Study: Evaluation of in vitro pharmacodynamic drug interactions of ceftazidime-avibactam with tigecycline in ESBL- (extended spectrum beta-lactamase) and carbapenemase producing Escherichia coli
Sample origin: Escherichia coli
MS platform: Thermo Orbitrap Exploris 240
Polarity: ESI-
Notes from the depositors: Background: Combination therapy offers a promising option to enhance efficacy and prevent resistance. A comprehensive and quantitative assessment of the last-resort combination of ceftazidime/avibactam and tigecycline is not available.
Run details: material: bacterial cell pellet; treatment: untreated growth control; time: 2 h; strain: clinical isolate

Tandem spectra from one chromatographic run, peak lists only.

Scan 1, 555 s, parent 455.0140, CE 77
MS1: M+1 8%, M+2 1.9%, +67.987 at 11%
59.0139/1.00
76.3631/0.06
127.0014/0.82
141.0172/0.93
196.3802/0.05
220.5960/0.05

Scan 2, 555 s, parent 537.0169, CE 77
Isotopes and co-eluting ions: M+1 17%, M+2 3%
59.0139/0.65
61.0511/0.05
97.1175/0.07
127.0014/0.81
141.0172/1.00
201.9492/0.05
209.0052/0.08
331.8431/0.05
374.0433/0.05

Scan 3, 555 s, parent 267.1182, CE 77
59.0142/0.08
76.0316/0.36
122.0646/1.00

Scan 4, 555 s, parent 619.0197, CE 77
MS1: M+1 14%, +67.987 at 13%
127.0015/0.71
133.9827/0.06
141.0170/1.00
228.0228/0.06

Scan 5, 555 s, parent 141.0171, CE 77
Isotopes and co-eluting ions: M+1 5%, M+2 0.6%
59.0140/1.00

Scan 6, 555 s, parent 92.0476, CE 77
48.5461/0.04
67.5796/0.04
73.1212/0.04
82.7120/0.04
92.0476/1.00

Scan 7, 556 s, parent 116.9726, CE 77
51.0705/0.36
59.0141/1.00
68.9640/0.52
82.9163/0.37

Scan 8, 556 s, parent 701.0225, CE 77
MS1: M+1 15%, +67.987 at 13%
95.9489/0.06
127.0014/0.51
141.0173/1.00
209.0054/0.07
223.0198/0.13
253.2195/0.07

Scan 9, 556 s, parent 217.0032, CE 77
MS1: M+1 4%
59.0140/1.00
174.9926/0.30
217.0038/0.07

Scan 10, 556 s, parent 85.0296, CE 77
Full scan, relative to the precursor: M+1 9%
85.0300/1.00

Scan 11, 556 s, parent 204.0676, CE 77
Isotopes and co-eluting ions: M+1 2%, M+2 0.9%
59.0140/0.03
76.0316/0.72
122.0647/1.00

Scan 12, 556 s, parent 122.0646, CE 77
76.0316/1.00
122.0647/0.26

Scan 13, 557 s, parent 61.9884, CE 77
45.9936/0.07
61.9885/1.00

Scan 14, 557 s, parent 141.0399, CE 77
59.0139/1.00

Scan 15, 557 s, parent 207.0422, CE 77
61.9885/1.00
66.6295/0.02
76.0318/0.05
122.0650/0.14

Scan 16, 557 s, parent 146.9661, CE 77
43.7993/0.03
45.9937/0.04
61.9885/1.00
116.0807/0.03

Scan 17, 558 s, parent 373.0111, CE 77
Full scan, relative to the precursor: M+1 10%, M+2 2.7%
59.0139/1.00
68.0456/0.04
127.0015/0.86
141.0172/0.55

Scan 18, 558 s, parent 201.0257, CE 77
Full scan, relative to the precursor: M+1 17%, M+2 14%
59.0140/1.00
119.0171/0.11
157.0362/0.08
201.0261/0.07

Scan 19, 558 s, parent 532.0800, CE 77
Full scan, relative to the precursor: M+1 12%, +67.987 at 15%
59.0139/0.19
59.7794/0.10
61.5189/0.09
74.1535/0.10
122.0646/1.00
204.0675/0.38
259.5847/0.11

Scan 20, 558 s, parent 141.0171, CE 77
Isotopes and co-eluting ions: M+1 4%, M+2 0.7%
59.0139/1.00

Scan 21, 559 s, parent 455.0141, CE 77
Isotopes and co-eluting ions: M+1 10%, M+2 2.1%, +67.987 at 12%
59.0139/1.00
125.0498/0.07
127.0014/0.87
141.0172/0.75
160.0035/0.07
241.8771/0.07

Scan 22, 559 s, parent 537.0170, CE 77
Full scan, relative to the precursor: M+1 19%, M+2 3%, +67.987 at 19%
59.0139/0.77
127.0016/0.78
141.0171/1.00
175.9241/0.06

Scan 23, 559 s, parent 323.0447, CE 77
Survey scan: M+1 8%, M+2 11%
67.9797/0.07
76.9703/0.27
81.9355/0.06
125.9679/0.06
154.9476/0.14
178.9850/0.11
238.9509/0.12
280.9976/1.00
292.7090/0.07
299.0090/0.68
323.0475/0.08

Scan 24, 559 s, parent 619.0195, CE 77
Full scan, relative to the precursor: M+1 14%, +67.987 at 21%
127.0014/0.55
141.0170/1.00
317.9785/0.08
387.4137/0.09
404.2159/0.09
524.5999/0.09
525.1598/0.09

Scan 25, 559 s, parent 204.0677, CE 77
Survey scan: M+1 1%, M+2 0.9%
59.0138/0.04
76.0316/0.78
122.0646/1.00

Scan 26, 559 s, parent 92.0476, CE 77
77.0892/0.03
92.0477/1.00

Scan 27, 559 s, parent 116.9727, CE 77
59.0140/1.00
72.0356/0.49
99.9258/0.78

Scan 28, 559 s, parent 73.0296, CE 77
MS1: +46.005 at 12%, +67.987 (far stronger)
51.2292/0.07
73.0297/1.00

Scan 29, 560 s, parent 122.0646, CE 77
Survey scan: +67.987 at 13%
76.0316/1.00
122.0646/0.21

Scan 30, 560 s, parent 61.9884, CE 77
45.9936/0.07
61.9885/1.00

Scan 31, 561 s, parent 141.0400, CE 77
59.0140/1.00

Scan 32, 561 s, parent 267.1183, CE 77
67.0980/0.16
76.0317/0.47
122.0644/1.00

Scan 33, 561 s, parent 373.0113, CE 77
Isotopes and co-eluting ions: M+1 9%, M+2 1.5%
59.0140/1.00
127.0017/0.86
141.0171/0.64
206.1524/0.08
239.1858/0.07
266.0442/0.07
270.0753/0.07
363.2314/0.07

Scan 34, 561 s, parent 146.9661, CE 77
45.9936/0.03
61.9885/1.00

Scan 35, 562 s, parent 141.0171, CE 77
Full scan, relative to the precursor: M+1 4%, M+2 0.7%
59.0140/1.00

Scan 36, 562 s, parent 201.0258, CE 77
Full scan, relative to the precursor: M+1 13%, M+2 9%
59.0139/1.00
76.9706/0.03
119.0176/0.04
157.0365/0.09
201.0256/0.08

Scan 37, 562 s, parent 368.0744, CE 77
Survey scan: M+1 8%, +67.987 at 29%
115.0892/0.24
122.0650/1.00
184.9355/0.21
203.9891/0.23
310.0066/0.20
321.1811/0.21

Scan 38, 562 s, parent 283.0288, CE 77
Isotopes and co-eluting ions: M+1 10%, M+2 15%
52.9794/0.16
59.0140/1.00
201.0266/0.55
232.1943/0.21

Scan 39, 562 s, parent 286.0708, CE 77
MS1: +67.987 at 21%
51.3338/0.30
100.7775/0.35
122.0647/1.00
137.2719/0.30
188.6771/0.30
274.0281/0.33

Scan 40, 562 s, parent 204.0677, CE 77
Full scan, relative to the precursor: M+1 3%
76.0316/0.76
122.0646/1.00

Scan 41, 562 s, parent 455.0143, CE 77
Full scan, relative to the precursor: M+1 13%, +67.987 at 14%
59.0139/1.00
127.0015/0.88
141.0173/0.80
187.1527/0.12
296.7637/0.13

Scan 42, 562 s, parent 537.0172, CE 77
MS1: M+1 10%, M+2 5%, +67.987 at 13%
59.0140/0.58
127.0018/0.50
141.0173/1.00
253.9959/0.15
273.8112/0.15
279.7784/0.15
359.7164/0.17

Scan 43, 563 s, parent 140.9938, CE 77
59.0139/1.00

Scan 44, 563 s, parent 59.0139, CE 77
48.8796/0.22
59.0139/1.00

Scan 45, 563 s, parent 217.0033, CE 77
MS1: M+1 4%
59.0140/1.00
174.9926/0.27
212.0554/0.05
217.0037/0.10

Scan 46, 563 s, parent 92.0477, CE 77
41.3151/0.05
43.4826/0.05
52.5825/0.05
54.5458/0.04
61.6256/0.05
63.8960/0.04
65.0148/0.06
92.0477/1.00

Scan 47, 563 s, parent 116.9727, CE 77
43.0163/0.27
59.0140/0.90
68.9236/0.33
99.9260/1.00

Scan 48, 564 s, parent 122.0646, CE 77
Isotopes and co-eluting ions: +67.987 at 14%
61.9887/0.03
76.0317/1.00
122.0645/0.21

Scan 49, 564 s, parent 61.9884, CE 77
45.9936/0.08
61.9885/1.00

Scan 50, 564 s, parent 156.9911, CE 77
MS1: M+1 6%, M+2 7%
52.6908/0.04
59.0140/1.00
96.7022/0.04
97.4658/0.04
112.9227/0.09
126.3068/0.05

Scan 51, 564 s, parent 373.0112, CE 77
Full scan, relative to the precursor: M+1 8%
56.3752/0.12
59.0140/1.00
63.2215/0.15
69.3639/0.13
92.2754/0.11
127.0020/0.89
130.6502/0.14
141.0174/0.68

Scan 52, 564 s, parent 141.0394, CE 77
59.0140/1.00

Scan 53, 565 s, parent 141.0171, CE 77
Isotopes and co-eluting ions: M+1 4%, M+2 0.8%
59.0140/1.00

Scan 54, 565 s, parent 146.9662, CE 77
45.9935/0.04
61.9885/1.00

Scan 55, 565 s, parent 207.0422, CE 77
60.0019/0.03
61.9885/1.00
76.0315/0.06
122.0651/0.11

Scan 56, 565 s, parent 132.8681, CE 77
40.7450/0.06
40.8957/0.08
69.5823/0.06
97.1811/0.06
97.5434/0.07
103.1073/0.07
114.7536/0.06
132.8680/1.00

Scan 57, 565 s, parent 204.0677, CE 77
58.0618/0.05
76.0316/0.75
97.4951/0.06
122.0648/1.00
122.3740/0.06
189.4343/0.06

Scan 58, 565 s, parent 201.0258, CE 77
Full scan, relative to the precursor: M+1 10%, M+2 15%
59.0140/1.00
91.0262/0.02
119.0174/0.06
157.0363/0.09
201.0254/0.08

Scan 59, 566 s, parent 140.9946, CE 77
59.0140/1.00

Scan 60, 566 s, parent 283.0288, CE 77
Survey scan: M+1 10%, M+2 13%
59.0139/1.00
78.9910/0.19
201.0256/0.31
239.2621/0.14

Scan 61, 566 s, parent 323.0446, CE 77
135.8738/0.14
178.9852/0.18
280.9984/1.00
299.0089/0.71

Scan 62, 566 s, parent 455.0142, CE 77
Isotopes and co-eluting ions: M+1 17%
59.0140/1.00
65.9225/0.34
127.0020/0.76
141.0172/0.68
147.9044/0.39
153.9241/0.32
270.0266/0.35
272.1977/0.29
330.7576/0.33

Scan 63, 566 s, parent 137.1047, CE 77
76.9700/0.13
93.9784/0.12
107.8555/0.11
137.1047/1.00
